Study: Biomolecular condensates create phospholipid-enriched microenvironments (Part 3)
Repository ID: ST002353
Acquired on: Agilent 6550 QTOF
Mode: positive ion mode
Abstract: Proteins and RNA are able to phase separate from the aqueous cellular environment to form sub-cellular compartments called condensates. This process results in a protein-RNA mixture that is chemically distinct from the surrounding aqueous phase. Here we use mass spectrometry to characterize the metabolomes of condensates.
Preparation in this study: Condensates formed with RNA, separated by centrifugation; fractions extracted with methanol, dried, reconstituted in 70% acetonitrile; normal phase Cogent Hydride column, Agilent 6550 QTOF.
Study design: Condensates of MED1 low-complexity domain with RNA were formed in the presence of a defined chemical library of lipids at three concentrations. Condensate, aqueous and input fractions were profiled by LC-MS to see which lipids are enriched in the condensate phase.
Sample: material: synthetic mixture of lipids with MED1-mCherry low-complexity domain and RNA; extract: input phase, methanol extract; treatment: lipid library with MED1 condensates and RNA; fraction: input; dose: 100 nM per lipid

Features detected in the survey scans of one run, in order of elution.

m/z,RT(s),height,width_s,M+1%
273.217,1028,2.9e3,8,-
267.195,1029,4.5e3,40,-
238.143,1029,3.6e3,46,-
219.103,1029,3.3e3,21,-
257.076,1029,3.0e3,61,-
273.178,1029,3.0e3,6,-
256.193,1029,2.9e3,21,-
280.202,1029,2.7e3,12,-
191.107,1030,3.3e3,19,-
229.143,1030,3.2e3,14,-
355.224,1030,3.1e3,22,-
299.222,1031,5.9e3,15,-
308.279,1031,2.7e3,8,-
296.210,1032,4.6e3,11,-
253.106,1032,2.9e3,8,-
413.336,1032,2.8e3,40,-
263.126,1032,2.7e3,23,-
354.283,1032,2.3e3,20,-
292.276,1032,2.0e3,18,-
119.085,1033,9.5e3,50,-
385.303,1033,3.8e3,9,-
299.256,1033,3.8e3,25,-
287.234,1033,3.5e3,11,-
451.317,1033,2.0e3,6,-
716.492,1034,4.5e3,45,-
167.106,1034,3.2e3,108,-
195.137,1034,3.1e3,35,-
235.205,1034,3.1e3,13,-
273.175,1034,3.0e3,8,-
327.290,1034,2.9e3,18,-
386.264,1034,2.7e3,20,-
245.186,1034,2.4e3,9,-
462.362,1035,3.9e3,18,-
204.122,1035,3.3e3,22,-
415.243,1035,3.1e3,30,-
281.248,1035,2.8e3,35,-
305.271,1035,2.0e3,13,-
256.234,1035,1.9e3,8,-
313.274,1036,4.3e3,25,-
217.104,1036,3.6e3,29,-
363.321,1036,3.3e3,57,-
399.319,1036,3.2e3,48,-
421.333,1036,2.7e3,32,-
207.136,1036,2.4e3,11,-
270.142,1036,1.8e3,7,-
335.181,1037,9.0e3,36,-
60.044,1037,5.5e3,124,-
314.240,1037,3.7e3,12,-
373.268,1037,2.5e3,32,-
363.287,1037,2.3e3,25,-
197.119,1037,2.2e3,12,-
385.308,1038,4.4e3,5,-
275.257,1038,3.3e3,64,-
449.338,1038,2.5e3,42,-
123.081,1038,2.5e3,13,-
155.107,1038,2.4e3,6,-
342.198,1038,2.4e3,10,-
239.090,1038,2.3e3,19,-
318.916,1038,2.2e3,8,-
327.255,1039,7.7e3,35,-
674.119,1039,6.0e3,125,-
428.285,1039,2.8e3,22,-
175.111,1039,2.2e3,10,-
211.170,1039,1.9e3,19,-
372.320,1039,1.9e3,7,-
286.240,1039,1.9e3,12,-
443.344,1039,1.8e3,12,-
749.014,1039,1.7e3,5,-
473.265,1040,9.3e3,158,-
179.116,1040,3.1e3,26,-
235.203,1040,2.5e3,10,-
1040.099,1040,1.8e3,12,-
292.920,1040,1.7e3,8,-
660.082,1041,4.2e3,33,-
289.106,1041,3.0e3,12,-
278.145,1041,2.9e3,12,-
344.226,1041,2.9e3,14,-
208.134,1041,2.3e3,14,-
357.310,1041,2.3e3,22,-
401.302,1041,2.2e3,14,-
682.064,1042,5.0e3,42,-
341.275,1042,4.6e3,35,-
387.252,1042,2.1e3,12,-
239.199,1042,1.9e3,13,-
345.276,1042,1.9e3,14,-
308.280,1043,2.8e3,45,-
314.273,1043,2.8e3,23,-
385.341,1043,1.8e3,10,-
283.263,1044,5.3e3,42,-
295.153,1044,4.5e3,10,-
275.165,1044,3.6e3,11,-
115.086,1044,3.0e3,12,-
322.295,1044,2.5e3,25,-
355.253,1044,2.5e3,11,-
301.250,1044,2.3e3,16,-
347.013,1045,1.9e4,40,-
748.010,1045,6.0e3,43,-
302.020,1045,5.3e3,39,-
355.325,1045,2.1e3,8,-
366.097,1045,2.1e3,6,-
705.049,1045,2.1e3,16,-
201.113,1045,1.8e3,14,-
364.183,1046,2.7e3,15,-
303.228,1046,2.1e3,14,-
300.253,1046,2.1e3,7,-
308.300,1046,2.1e3,29,-
254.146,1046,1.7e3,6,-
344.015,1047,8.8e3,38,-
324.002,1047,3.2e3,44,-
487.303,1047,2.9e3,35,-
181.085,1047,1.9e3,14,-
391.316,1047,1.7e3,8,-
704.046,1048,7.3e3,39,-
259.202,1048,3.5e3,18,-
280.208,1048,3.2e3,20,-
401.211,1048,2.9e3,16,-
349.163,1048,2.9e3,6,-
185.118,1048,2.4e3,45,-
411.361,1048,2.4e3,5,-
148.982,1048,2.1e3,8,-
400.256,1048,1.8e3,6,-
390.977,1049,6.4e3,46,-
365.996,1049,5.1e3,43,-
95.085,1049,3.5e3,19,-
289.213,1049,2.4e3,16,-
348.014,1050,4.2e3,42,-
197.080,1050,2.2e3,24,-
155.107,1050,2.2e3,12,-
270.172,1050,2.1e3,11,-
266.182,1050,2.1e3,12,-
250.184,1050,1.7e3,11,-
301.213,1051,5.0e3,44,-
289.250,1051,3.3e3,6,-
292.919,1051,2.0e3,6,-
726.028,1052,6.9e3,37,-
387.978,1052,3.8e3,44,-
341.271,1052,3.7e3,7,-
638.100,1052,2.9e3,27,-
290.146,1052,2.2e3,18,-
111.055,1053,2.8e3,19,-
232.155,1053,2.6e3,29,-
193.122,1053,2.4e3,31,-
389.974,1054,4.2e4,43,-
273.219,1054,3.4e3,10,-
769.992,1054,3.4e3,46,-
263.163,1054,3.4e3,34,-
287.233,1054,3.2e3,8,-
462.362,1054,2.4e3,9,-
399.354,1054,1.9e3,6,-
289.176,1054,2.3e3,13,-
243.167,1054,2.2e3,7,-
370.170,1054,2.0e3,17,-
232.065,1054,1.7e3,12,-
718.082,1056,3.7e3,106,-
215.164,1056,2.3e3,26,-
675.467,1056,2.2e3,6,-
309.278,1056,1.8e3,13,-
740.063,1056,3.7e3,101,-
369.305,1056,3.6e3,34,-
256.192,1056,3.2e3,49,-
529.925,1056,2.7e3,33,-
319.261,1056,2.6e3,29,-
303.269,1056,2.5e3,45,-
179.070,1056,2.0e3,12,-
507.943,1058,9.3e3,47,22
471.976,1058,3.1e3,41,-
361.047,1058,2.5e3,15,-
411.358,1058,2.0e3,14,-
231.136,1058,1.7e3,15,-
355.290,1058,3.5e3,10,-
273.180,1058,2.9e3,13,-
261.221,1058,2.8e3,27,-
243.936,1058,2.7e3,25,-
235.203,1058,2.6e3,19,-
328.289,1058,1.8e3,7,-
300.255,1058,1.8e3,7,-
198.986,1059,2.7e3,36,-
287.126,1059,1.8e3,7,-
355.223,1060,3.1e3,12,-
191.107,1060,2.3e3,10,-
273.109,1060,2.1e3,6,-
331.260,1061,2.2e3,26,-
275.168,1062,3.0e3,61,-
319.151,1062,1.9e3,14,-
560.048,1062,1.9e3,10,-
175.112,1062,1.8e3,11,-
427.352,1062,1.7e3,12,-
382.169,1063,4.7e3,82,-
251.165,1063,4.1e3,11,-
203.145,1063,2.8e3,22,-
321.275,1063,2.6e3,40,-
123.081,1063,2.4e3,18,-
233.190,1063,2.1e3,5,-
762.044,1064,2.8e3,66,-
182.970,1064,2.6e3,19,-
155.106,1064,2.1e3,18,-
133.097,1065,1.3e4,21,-
286.208,1065,2.9e3,41,-
269.209,1066,9.5e3,61,-
303.156,1066,4.5e3,105,-
